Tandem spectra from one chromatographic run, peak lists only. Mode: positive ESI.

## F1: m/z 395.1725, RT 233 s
VERY STRONG (over 50%): 257.117, 317.140, 377.158, 395.175
STRONG (20 to 50%): 145.101, 164.071, 173.096, 189.091, 215.107, 229.086, 229.122, 253.123, 271.134, 285.113, 299.128, 313.144, 317.102, 331.154, 345.134, 349.166, 359.150, 363.147

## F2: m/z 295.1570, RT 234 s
VERY STRONG (over 50%): 93.071, 119.086, 121.102, 161.096, 175.076, 175.112, 189.091, 189.128, 203.070, 203.107, 217.087, 217.122, 231.138, 235.097, 235.133, 263.092, 263.128, 277.108, 277.145, 295.155
STRONG (20 to 50%): 133.102, 147.081

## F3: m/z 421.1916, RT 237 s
VERY STRONG (over 50%): 93.071, 107.087, 109.065, 123.081, 131.086, 135.081, 137.061, 149.097, 161.097, 163.076, 175.113, 189.093, 201.093, 217.088, 225.128, 297.150, 301.145, 311.128, 325.145, 343.155, 357.171, 403.179

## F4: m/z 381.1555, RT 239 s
VERY STRONG (over 50%): 215.107, 243.101, 257.118, 303.124, 381.154
STRONG (20 to 50%): 109.065, 135.081, 173.096, 187.112, 201.091, 229.122, 261.111, 271.131, 285.113, 285.149, 289.109, 303.159, 321.135, 345.171, 349.131, 363.141, 363.183

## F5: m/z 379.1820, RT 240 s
VERY STRONG (over 50%): 255.112, 255.139, 283.107, 301.144, 343.155, 361.166
STRONG (20 to 50%): 157.102, 213.091, 227.106, 241.097, 241.123, 283.135, 287.091, 287.129, 301.108, 315.127, 315.167, 319.155, 329.140, 333.170, 347.114, 361.127

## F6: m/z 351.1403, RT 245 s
VERY STRONG (over 50%): 245.118, 273.113, 333.171, 351.143
STRONG (20 to 50%): 185.096, 187.112, 189.092, 203.107, 213.092, 213.128, 227.107, 231.102, 241.086, 241.124, 259.097, 259.133, 273.149, 291.123, 301.144, 305.175, 319.119, 333.134

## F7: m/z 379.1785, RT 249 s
VERY STRONG (over 50%): 241.123, 246.135, 283.134, 301.144, 347.150, 361.165, 379.176
STRONG (20 to 50%): 163.076, 199.112, 213.092, 227.107, 255.138, 259.097, 259.134, 269.119, 273.113, 287.129, 315.160, 319.122, 319.151, 329.138, 343.156

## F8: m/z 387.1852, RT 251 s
VERY STRONG (over 50%): 387.182
STRONG (20 to 50%): 107.086, 137.060, 231.101, 369.171
MEDIUM (5 to 20%): 93.070, 105.071, 109.065, 119.087, 121.102, 123.081, 147.081, 157.102, 173.097, 175.076, 177.092, 189.093, 217.087, 225.129, 338.132, 341.176, 352.148

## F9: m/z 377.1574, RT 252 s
VERY STRONG (over 50%): 377.159
STRONG (20 to 50%): 211.112, 225.128, 229.123, 239.108, 257.117, 299.129, 299.164, 317.140, 359.149, 359.186
MEDIUM (5 to 20%): 107.086, 119.086, 215.107, 253.123, 271.134, 285.113, 285.150, 327.124, 331.155, 341.176, 345.137

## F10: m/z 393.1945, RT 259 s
VERY STRONG (over 50%): 241.122, 255.102, 255.137, 273.113, 283.134, 297.149, 315.124, 315.160, 343.155, 361.168, 375.184, 393.192
STRONG (20 to 50%): 135.081, 145.101, 171.117, 185.097, 199.112, 201.092, 269.118, 273.148, 301.108, 301.145

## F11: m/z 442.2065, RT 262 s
VERY STRONG (over 50%): 287.129, 301.145, 315.124, 329.139, 333.134, 347.150, 361.165, 375.142, 375.185, 393.156, 407.169
STRONG (20 to 50%): 109.066, 135.081, 227.108, 241.124, 245.117, 269.117, 273.113, 305.140, 357.133, 379.177, 389.155

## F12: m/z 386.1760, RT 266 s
VERY STRONG (over 50%): 231.103, 277.108, 291.123, 291.159, 319.118, 319.155, 333.170, 337.129, 337.166, 351.144, 351.182
STRONG (20 to 50%): 217.087, 245.118, 259.097, 259.134, 263.128, 273.149, 277.144, 305.102, 309.134, 323.149, 369.153

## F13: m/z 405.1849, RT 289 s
VERY STRONG (over 50%): 405.190
STRONG (20 to 50%): 107.086, 119.086, 123.081, 133.102, 135.081, 145.101, 161.097, 173.097, 183.117, 225.128, 267.139, 299.164, 313.144, 327.159, 327.197, 345.170, 355.192, 373.164, 373.206, 387.173, 387.223

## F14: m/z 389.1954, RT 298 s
VERY STRONG (over 50%): 389.195
STRONG (20 to 50%): 93.070, 95.050, 95.086, 107.086, 119.086, 135.081, 145.101, 157.101, 201.091, 213.128, 255.138, 283.134, 297.149, 311.128, 311.165, 329.175, 339.159, 357.170, 357.207, 371.183, 371.223

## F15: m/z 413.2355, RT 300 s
VERY STRONG (over 50%): 81.071, 93.071, 95.086, 105.071, 107.086, 121.065, 121.102, 133.102, 135.081, 145.102, 147.081, 149.097, 151.076, 159.081, 161.097, 183.117, 201.092, 227.107, 353.175, 381.208, 395.182, 395.222

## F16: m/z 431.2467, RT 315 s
VERY STRONG (over 50%): 431.247
MEDIUM (5 to 20%): 95.086, 107.086, 109.102, 133.101, 135.081, 145.102, 149.096, 151.076, 157.102, 159.117, 171.117, 173.133, 185.133, 187.113, 197.134, 217.123, 227.108, 339.157, 339.195, 399.219, 413.233

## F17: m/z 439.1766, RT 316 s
VERY STRONG (over 50%): 95.086, 107.086, 109.102, 119.086, 145.102, 161.096, 196.170, 210.185
STRONG (20 to 50%): 81.071, 93.071, 121.102, 131.086, 133.102, 135.081, 135.117, 159.081, 159.117, 171.118, 173.097, 189.092, 199.112, 421.239

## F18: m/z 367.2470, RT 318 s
VERY STRONG (over 50%): 367.246
MEDIUM (5 to 20%): 93.071, 95.086, 107.086, 109.065, 119.086, 121.102, 147.118, 149.096, 215.107, 229.123, 257.155, 317.176
WEAK (up to 5%): 81.071, 105.070, 145.102, 161.097, 163.112, 171.118, 173.097, 201.128, 247.133

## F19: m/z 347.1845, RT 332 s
VERY STRONG (over 50%): 347.184
MEDIUM (5 to 20%): 81.071, 95.086, 107.086, 109.102, 131.086, 159.117, 171.117, 199.112, 213.129, 227.107, 227.143, 241.122, 255.139, 269.154, 269.191, 273.149, 287.165, 297.187, 315.159, 315.196, 329.212

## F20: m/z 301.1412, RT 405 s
VERY STRONG (over 50%): 301.142
MEDIUM (5 to 20%): 86.097, 147.118, 241.160, 269.155, 284.223
WEAK (up to 5%): 101.981, 131.086, 146.118, 157.101

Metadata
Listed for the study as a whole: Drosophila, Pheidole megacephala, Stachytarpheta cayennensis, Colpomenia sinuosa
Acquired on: Q Exactive
Material: seawater dissolved organic matter
Latitude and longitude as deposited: 21.63 N, 158.04 W
Extract: methanol (100%)
Method: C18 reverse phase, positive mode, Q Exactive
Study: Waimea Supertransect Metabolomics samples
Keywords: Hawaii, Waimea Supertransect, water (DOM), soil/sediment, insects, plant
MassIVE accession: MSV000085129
